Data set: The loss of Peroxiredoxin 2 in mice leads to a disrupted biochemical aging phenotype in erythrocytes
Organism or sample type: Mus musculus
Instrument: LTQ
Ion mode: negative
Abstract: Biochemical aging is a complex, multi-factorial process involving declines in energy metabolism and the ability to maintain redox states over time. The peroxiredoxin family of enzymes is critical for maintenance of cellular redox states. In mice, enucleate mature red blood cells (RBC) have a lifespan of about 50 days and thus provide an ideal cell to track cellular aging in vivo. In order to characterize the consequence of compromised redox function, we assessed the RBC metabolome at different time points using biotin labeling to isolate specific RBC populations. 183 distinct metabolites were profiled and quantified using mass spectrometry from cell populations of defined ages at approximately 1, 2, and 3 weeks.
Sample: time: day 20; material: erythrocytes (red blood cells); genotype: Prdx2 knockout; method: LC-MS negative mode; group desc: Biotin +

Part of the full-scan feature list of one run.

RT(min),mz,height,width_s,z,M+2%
5.22,535.4,1.7e3,4,-,-
5.22,904.6,1.3e3,6,-,-
5.23,427.2,9.0e3,4,-,-
5.23,352.4,3.8e3,3,-,-
5.23,525.3,3.0e3,4,-,-
5.23,276.1,2.5e3,3,-,-
5.23,688.3,1.6e3,4,-,-
5.23,623.5,1.4e3,5,-,-
5.23,644.1,1.2e4,2,-,-
5.23,314.4,8.4e3,5,-,-
5.23,407.1,6.1e3,3,-,-
5.23,654.2,5.4e3,2,-,-
5.23,476.5,5.1e3,4,-,-
5.23,569.3,4.2e3,3,1,-
5.23,508.6,4.2e3,2,-,-
5.23,515.4,4.1e3,5,-,-
5.23,495.1,2.7e3,3,-,-
5.23,496.2,1.8e3,3,-,-
5.23,660.7,1.4e3,2,-,-
5.24,235.2,9.9e3,3,-,-
5.24,438.1,9.6e3,2,-,-
5.24,372.3,9.0e3,8,-,-
5.24,448.5,8.5e3,4,-,-
5.24,212.2,6.8e3,18,-,-
5.24,429.2,6.4e3,3,-,-
5.24,791.8,4.7e3,7,-,-
5.24,218.1,3.7e3,3,-,-
5.24,784.5,2.9e3,2,-,-
5.24,737.5,2.9e3,3,-,-
5.24,493.3,2.6e3,3,-,-
5.24,843.5,2.0e3,3,-,-
5.24,642.0,1.8e3,3,-,-
5.24,845.3,1.7e3,4,-,-
5.24,618.6,1.5e3,3,-,-
5.25,179.1,1.6e4,21,-,-
5.25,262.2,1.3e4,2,-,-
5.25,442.5,1.3e4,6,-,-
5.25,253.3,1.3e4,4,-,-
5.25,289.2,1.2e4,4,-,-
5.25,268.4,1.2e4,5,-,-
5.25,448.7,1.1e4,3,-,-
5.25,131.2,1.0e4,21,-,-
5.25,472.5,9.8e3,7,-,-
5.25,760.2,9.0e3,3,-,-
5.25,244.2,7.2e3,7,-,-
5.25,423.5,4.2e3,6,-,-
5.25,258.3,3.6e3,7,-,-
5.25,240.2,3.1e3,5,-,-
5.25,499.0,3.0e3,3,-,-
5.25,521.3,2.8e3,3,-,-
5.25,450.4,2.4e3,5,-,-
5.25,553.5,2.4e3,3,-,-
5.25,854.2,2.1e3,4,-,-
5.25,756.6,2.0e3,4,-,-
5.25,637.5,1.9e3,5,-,-
5.26,442.1,1.3e4,3,-,-
5.26,338.5,1.2e4,4,-,-
5.26,407.4,7.9e3,2,-,-
5.26,484.6,7.4e3,2,-,-
5.26,466.0,6.9e3,2,-,-
5.26,795.1,6.2e3,9,-,-
5.26,770.6,6.1e3,4,-,-
5.26,477.4,5.8e3,6,-,-
5.26,471.8,5.3e3,3,-,-
5.26,480.4,5.1e3,4,-,-
5.26,470.9,4.6e3,3,-,-
5.26,750.3,4.6e3,1,-,-
5.26,710.6,4.0e3,3,-,-
5.26,539.3,3.3e3,4,-,-
5.26,469.3,2.7e3,5,-,-
5.26,696.6,2.1e3,4,-,-
5.26,358.2,1.6e4,4,-,-
5.26,327.3,1.4e4,3,-,-
5.26,432.4,1.0e4,6,-,-
5.26,374.3,4.9e3,5,-,-
5.26,833.6,4.1e3,5,-,-
5.26,792.6,2.7e3,7,-,-
5.26,716.3,2.7e3,4,-,-
5.27,197.2,1.2e4,4,-,-
5.27,478.1,6.5e3,6,-,-
5.27,731.4,6.5e3,2,-,-
5.27,261.3,5.8e3,7,-,-
5.27,533.4,5.5e3,7,-,-
5.27,208.2,5.1e3,5,-,-
5.27,408.4,5.0e3,4,-,-
5.27,434.3,4.9e3,6,-,-
5.27,668.9,2.5e3,3,-,-
5.27,598.1,2.4e3,7,-,-
5.27,566.2,2.2e3,6,-,-
5.28,294.3,9.5e3,2,-,-
5.28,237.3,7.9e3,3,-,-
5.28,449.3,6.7e3,2,-,-
5.28,526.2,6.0e3,2,-,-
5.28,308.3,5.8e3,4,-,-
5.28,684.5,4.5e3,7,-,-
5.28,545.3,1.3e4,2,-,-
5.28,501.3,1.2e4,4,-,-
5.28,470.2,1.1e4,4,-,-
5.28,479.3,1.1e4,4,-,-
5.28,274.7,1.1e4,3,-,-
